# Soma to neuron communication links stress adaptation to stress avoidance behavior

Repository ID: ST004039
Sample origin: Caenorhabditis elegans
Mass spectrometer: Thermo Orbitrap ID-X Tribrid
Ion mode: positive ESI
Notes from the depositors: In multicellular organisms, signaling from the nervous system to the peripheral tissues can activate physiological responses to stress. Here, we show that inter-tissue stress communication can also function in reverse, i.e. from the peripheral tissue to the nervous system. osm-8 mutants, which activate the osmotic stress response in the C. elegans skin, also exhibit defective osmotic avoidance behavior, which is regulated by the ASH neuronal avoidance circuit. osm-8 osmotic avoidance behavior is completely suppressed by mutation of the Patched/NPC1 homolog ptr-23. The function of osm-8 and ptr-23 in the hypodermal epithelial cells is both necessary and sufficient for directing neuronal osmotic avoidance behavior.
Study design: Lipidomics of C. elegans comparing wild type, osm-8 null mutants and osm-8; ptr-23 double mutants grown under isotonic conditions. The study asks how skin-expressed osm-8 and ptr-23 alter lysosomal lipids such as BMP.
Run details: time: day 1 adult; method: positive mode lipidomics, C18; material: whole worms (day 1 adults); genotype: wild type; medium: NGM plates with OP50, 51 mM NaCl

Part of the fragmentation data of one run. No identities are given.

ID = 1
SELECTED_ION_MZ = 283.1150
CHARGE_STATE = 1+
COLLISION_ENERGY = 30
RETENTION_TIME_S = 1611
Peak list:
104.9920/100
283.1149/47
189.7491/29
237.4278/28
90.1258/27
75.7899/25
END

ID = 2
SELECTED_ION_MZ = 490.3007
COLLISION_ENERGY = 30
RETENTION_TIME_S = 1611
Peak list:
88.1121/100
59.0606/50
223.9153/46
152.0772/45
END

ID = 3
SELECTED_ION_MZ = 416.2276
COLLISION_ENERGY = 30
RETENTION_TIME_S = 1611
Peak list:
88.1122/100
153.7845/67
END

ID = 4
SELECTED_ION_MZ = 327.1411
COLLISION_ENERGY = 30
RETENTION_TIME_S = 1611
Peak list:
278.7279/100
117.7457/94
79.1703/94
324.4742/91
250.4221/90
58.8522/81
END

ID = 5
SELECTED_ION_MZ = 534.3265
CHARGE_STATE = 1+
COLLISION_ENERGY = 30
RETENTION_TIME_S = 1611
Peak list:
78.9477/100
63.6475/95
68.3391/91
381.0435/91
71.4444/90
189.7058/88
64.2390/83
END

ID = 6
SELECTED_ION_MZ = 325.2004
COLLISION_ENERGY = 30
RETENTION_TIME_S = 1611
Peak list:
161.9863/100
254.8833/93
250.0294/86
53.0332/76
END

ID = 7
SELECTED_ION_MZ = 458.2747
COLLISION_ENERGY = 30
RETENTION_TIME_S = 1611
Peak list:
80.1420/100
375.3808/80
139.5201/78
54.7648/77
91.2928/74
END

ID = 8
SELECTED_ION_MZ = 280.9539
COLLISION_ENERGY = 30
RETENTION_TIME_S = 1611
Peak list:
104.9922/100
251.2881/15
178.8128/15
104.0156/14
129.8583/13
END

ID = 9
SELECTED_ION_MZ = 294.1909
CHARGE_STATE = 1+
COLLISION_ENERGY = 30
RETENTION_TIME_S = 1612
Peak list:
66.9233/100
83.9759/100
63.7280/99
95.2185/98
233.6211/89
111.7109/87
91.1037/87
70.4750/83
END

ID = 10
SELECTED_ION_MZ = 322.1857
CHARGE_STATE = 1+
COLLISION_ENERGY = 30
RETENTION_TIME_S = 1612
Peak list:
74.9758/100
294.1741/92
53.0401/89
95.8986/85
END

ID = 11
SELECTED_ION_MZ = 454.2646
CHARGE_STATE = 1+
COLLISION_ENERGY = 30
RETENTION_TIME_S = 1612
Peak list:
56.9756/100
111.8596/92
99.1326/91
95.9741/91
94.0191/82
END

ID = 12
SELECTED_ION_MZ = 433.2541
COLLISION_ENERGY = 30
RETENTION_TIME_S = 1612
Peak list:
59.0603/100
88.1115/29
412.5078/26
382.4895/23
238.5685/22
92.2023/21
157.3828/21
110.5210/21
140.2122/20
82.7191/20
END

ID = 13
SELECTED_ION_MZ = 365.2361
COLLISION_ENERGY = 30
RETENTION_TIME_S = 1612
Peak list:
59.0603/100
50.6201/77
83.4062/72
99.6400/69
55.4285/69
END

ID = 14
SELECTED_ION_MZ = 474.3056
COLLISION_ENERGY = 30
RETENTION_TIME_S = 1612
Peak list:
88.1120/100
59.0601/65
74.0970/61
165.0978/59
95.8763/58
417.0291/58
468.7612/57
55.9724/51
END

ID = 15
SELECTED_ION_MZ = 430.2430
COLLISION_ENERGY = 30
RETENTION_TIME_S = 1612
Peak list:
88.1120/100
73.0727/86
50.3990/68
107.0911/66
70.2653/62
50.3409/62
END

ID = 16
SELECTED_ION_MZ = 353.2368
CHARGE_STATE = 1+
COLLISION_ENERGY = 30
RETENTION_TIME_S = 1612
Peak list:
103.0550/100
97.1335/92
97.0647/92
50.0222/92
END

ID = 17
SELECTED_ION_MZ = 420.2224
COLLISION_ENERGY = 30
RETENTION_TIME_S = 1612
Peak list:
88.1123/100
115.0757/83
95.0188/71
184.2189/66
END

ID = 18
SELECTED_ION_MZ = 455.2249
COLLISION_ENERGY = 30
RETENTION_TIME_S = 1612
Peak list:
59.0603/100
105.1390/86
433.8797/75
139.0240/73
END

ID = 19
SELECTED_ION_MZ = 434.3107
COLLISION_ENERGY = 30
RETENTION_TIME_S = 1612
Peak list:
88.1117/100
59.0603/82
74.0964/56
76.0708/49
297.1681/48
END

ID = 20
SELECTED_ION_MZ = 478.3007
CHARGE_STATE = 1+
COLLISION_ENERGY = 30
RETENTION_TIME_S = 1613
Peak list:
88.1121/100
106.8701/81
59.0603/80
129.0521/73
END

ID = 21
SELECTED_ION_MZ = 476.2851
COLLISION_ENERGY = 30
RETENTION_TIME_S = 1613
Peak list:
88.1122/100
125.0963/74
252.7024/62
163.4770/61
100.5841/58
END

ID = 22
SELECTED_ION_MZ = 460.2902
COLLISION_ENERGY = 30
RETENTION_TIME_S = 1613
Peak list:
119.0857/100
124.8545/87
88.1122/85
169.0868/79
205.1198/76
END

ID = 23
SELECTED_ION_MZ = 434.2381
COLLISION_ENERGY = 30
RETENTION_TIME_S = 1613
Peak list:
88.1120/100
344.9832/56
59.0606/49
234.9096/46
63.0589/44
END

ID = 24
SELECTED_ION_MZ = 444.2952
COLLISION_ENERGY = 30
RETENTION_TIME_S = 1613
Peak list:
76.8605/100
67.0110/97
90.4037/90
59.3902/87
68.0974/87
236.8623/83
END

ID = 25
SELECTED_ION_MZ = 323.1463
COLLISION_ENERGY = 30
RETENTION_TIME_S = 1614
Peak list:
323.1455/100
68.6176/37
END

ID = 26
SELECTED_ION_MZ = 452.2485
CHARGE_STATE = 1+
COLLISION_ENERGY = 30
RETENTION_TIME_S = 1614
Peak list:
151.5797/100
153.7923/98
68.1812/92
406.0003/89
63.6993/87
54.1507/87
207.6323/86
141.8593/86
95.4512/85
END

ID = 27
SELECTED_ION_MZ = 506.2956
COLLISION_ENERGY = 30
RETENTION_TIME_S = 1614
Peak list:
88.1121/100
59.0602/52
99.0443/48
97.0652/43
101.8627/32
54.9663/31
59.9425/31
162.2025/31
END

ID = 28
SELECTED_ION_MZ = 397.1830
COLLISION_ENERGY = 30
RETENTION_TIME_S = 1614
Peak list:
74.9289/100
385.0792/96
397.1809/96
283.3443/87
281.0501/84
227.1632/83
165.0570/79
329.1058/78
END

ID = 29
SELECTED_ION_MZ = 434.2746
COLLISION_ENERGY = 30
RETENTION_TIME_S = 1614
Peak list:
59.0603/100
88.1121/77
97.0643/66
129.1555/41
311.3510/41
END

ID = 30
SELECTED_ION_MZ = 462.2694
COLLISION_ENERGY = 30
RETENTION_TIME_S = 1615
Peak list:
88.1120/100
59.0604/46
99.0446/43
97.0637/42
110.8568/37
END

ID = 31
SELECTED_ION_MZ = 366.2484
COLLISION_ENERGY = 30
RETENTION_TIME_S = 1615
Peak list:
118.7753/100
168.5985/97
72.3108/90
86.8456/86
110.1830/83
END

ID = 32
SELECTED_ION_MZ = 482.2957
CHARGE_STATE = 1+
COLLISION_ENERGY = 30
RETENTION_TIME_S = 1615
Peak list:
88.6393/100
68.1136/89
193.5777/88
95.6431/83
END

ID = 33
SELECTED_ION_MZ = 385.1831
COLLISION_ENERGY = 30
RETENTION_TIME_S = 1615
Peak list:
109.0649/100
57.0509/86
199.1592/77
END

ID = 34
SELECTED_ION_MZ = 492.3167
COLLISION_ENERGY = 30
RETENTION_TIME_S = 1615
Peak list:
59.0603/100
67.7401/50
55.8323/49
174.1193/47
167.7079/37
END

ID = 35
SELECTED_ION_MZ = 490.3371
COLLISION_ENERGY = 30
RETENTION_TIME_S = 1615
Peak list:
88.1121/100
59.0604/76
428.2109/56
58.9426/48
115.0760/48
55.9963/42
END

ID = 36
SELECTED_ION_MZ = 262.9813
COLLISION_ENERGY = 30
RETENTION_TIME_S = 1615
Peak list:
104.9922/100
132.1380/32
50.7048/29
62.0994/25
END

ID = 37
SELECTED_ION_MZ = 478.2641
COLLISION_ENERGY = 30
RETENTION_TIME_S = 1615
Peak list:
88.1120/100
99.0440/87
362.0857/73
270.0168/71
127.9155/70
END

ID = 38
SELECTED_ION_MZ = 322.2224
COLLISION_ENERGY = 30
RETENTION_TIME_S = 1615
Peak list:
156.6014/100
156.6158/86
53.3072/85
145.6434/84
116.5843/82
128.4191/76
107.0858/74
END

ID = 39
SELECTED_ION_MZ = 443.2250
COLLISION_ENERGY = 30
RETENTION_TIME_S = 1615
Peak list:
254.3769/100
80.4105/100
147.5517/97
86.0503/92
109.3134/91
70.9376/88
83.7243/85
71.1201/85
51.4431/82
END

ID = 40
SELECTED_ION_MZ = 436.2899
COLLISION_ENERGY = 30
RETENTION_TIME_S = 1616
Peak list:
97.0645/100
119.3747/98
208.5549/96
88.2199/91
94.2608/88
71.4184/87
61.9213/85
331.6078/83
180.9883/76
END

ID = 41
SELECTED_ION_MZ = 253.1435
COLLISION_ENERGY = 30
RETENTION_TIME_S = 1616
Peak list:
146.6860/100
60.9871/87
END

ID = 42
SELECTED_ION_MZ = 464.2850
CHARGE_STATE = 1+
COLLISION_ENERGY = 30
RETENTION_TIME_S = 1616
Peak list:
123.0806/100
113.0597/81
380.0416/80
112.9526/76
END

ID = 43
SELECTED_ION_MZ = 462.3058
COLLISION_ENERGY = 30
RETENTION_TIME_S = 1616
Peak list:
88.1119/100
169.0853/63
99.0441/55
59.0604/52
296.8007/47
264.8732/44
END

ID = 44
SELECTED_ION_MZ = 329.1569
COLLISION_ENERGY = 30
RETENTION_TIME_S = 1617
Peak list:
255.1202/100
240.8860/58
END

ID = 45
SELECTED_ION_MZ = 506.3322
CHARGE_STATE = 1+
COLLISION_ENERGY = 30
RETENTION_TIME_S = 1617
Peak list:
88.1119/100
164.0880/59
98.7412/57
97.0642/57
97.8191/50
78.4104/48
104.5612/47
264.6858/45
END

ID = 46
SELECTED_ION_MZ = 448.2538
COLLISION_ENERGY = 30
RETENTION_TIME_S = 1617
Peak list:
88.1118/100
97.0642/38
123.0805/32
445.4558/32
149.1089/27
END

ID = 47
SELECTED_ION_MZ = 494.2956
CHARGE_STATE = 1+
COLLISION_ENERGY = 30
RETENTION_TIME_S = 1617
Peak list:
61.9959/100
60.3968/85
123.8062/82
142.3268/81
91.7783/78
138.9222/74
END

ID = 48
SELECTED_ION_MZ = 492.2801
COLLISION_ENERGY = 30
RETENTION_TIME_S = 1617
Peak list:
59.0602/100
97.0646/62
272.5807/57
190.3034/57
210.1665/55
94.2738/53
END

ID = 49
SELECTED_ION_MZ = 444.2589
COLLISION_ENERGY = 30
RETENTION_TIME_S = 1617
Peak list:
88.1120/100
363.8421/43
102.9906/42
72.9190/39
END

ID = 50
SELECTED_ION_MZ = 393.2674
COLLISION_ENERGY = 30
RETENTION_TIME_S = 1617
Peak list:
59.0603/100
155.1613/72
266.9765/69
88.1117/67
309.1348/66
END

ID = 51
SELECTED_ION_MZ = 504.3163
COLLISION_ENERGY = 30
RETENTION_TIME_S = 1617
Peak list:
88.1120/100
59.0603/63
467.7250/62
453.4498/53
END
